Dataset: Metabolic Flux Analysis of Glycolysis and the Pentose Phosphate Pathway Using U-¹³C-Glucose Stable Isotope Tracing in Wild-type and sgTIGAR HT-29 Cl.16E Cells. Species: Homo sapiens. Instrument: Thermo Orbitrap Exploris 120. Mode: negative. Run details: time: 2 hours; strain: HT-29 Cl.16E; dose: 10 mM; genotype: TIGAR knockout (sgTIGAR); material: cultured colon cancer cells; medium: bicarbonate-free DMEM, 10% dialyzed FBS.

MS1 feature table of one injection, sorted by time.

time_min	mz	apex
0.36	468.9702	3.9e5
0.36	793.5023	3.8e5
0.36	353.2155	3.1e5
0.36	840.5561	2.9e5
0.36	417.2506	2.5e5
0.36	277.1660	2.3e5
0.36	570.2601	1.9e5
0.36	819.5182	1.8e6
0.36	899.3461	1.8e6
0.36	116.9286	1.5e6
0.36	250.1449	1.3e6
0.36	221.1547	1.2e6
0.36	891.3683	9.8e5
0.36	773.5330	8.7e5
0.36	368.9768	5.1e5
0.36	421.2032	5.0e5
0.36	427.0534	4.7e5
0.36	255.0623	3.4e5
0.36	317.1393	3.3e5
0.36	80.9168	2.2e5
0.37	472.0562	8.7e5
0.37	407.1875	8.3e5
0.37	425.0564	8.2e5
0.37	368.2418	7.6e5
0.37	410.1617	6.7e5
0.37	791.4868	6.6e5
0.37	167.1441	5.9e5
0.37	378.1567	5.5e5
0.37	447.2702	5.2e5
0.37	85.0043	4.8e5
0.37	134.8947	4.6e5
0.37	121.2702	4.2e5
0.37	126.9050	4.0e5
0.37	658.5165	1.9e6
0.37	492.0457	1.4e6
0.37	745.5025	1.2e6
0.37	309.2799	1.1e6
0.37	337.2055	1.0e6
0.37	753.2967	7.4e5
0.37	253.1440	7.2e5
0.37	719.2426	7.2e5
0.37	78.8144	5.7e5
0.37	721.2394	5.3e5
0.37	285.0534	5.2e5
0.37	911.3462	4.7e5
0.37	385.2359	4.6e5
0.37	717.4713	4.2e5
0.37	656.5010	4.1e5
0.37	381.2317	3.9e5
0.37	79.0365	3.6e5
0.37	295.2642	3.3e5
0.37	366.2260	3.1e5
0.37	479.0246	2.7e5
0.38	729.2967	1.6e6
0.38	630.4849	1.4e6
0.38	487.0659	1.4e6
0.38	713.3211	1.2e6
0.38	309.1742	1.1e6
0.38	866.5907	1.1e6
0.38	765.2633	1.0e6
0.38	353.2002	1.0e6
0.38	477.0280	8.7e5
0.38	340.2103	8.2e5
0.38	75.7000	7.7e5
0.38	695.3118	7.5e5
0.38	850.5959	7.1e5
0.38	755.2953	5.9e5
0.38	890.5911	5.4e5
0.38	318.9798	5.2e5
0.38	266.1471	5.1e5
0.38	277.1808	4.8e5
0.38	419.2392	4.4e5
0.38	89.0244	3.7e5
0.38	361.2360	3.6e5
0.38	864.5761	1.7e6
0.38	347.2034	1.6e6
0.38	289.0870	1.5e6
0.38	157.0240	1.4e6
0.38	679.2808	9.1e5
0.38	223.1340	7.9e5
0.38	420.1452	7.3e5
0.38	298.0721	7.2e5
0.38	341.2697	7.0e5
0.38	112.0517	6.0e5
0.38	667.2809	5.6e5
0.38	307.2644	5.5e5
0.38	183.0119	5.2e5
0.38	727.2810	5.0e5
0.38	393.1715	4.6e5
0.38	397.2263	4.5e5
0.38	295.2956	4.5e5
0.38	268.9830	4.3e5
0.38	85.9996	4.1e5
0.38	559.4709	4.0e5
0.38	892.6052	4.0e5
0.38	669.4373	3.7e5
0.38	425.2579	3.4e5
0.38	868.6049	3.2e5
0.38	732.2973	3.2e5
0.38	90.8427	2.6e5
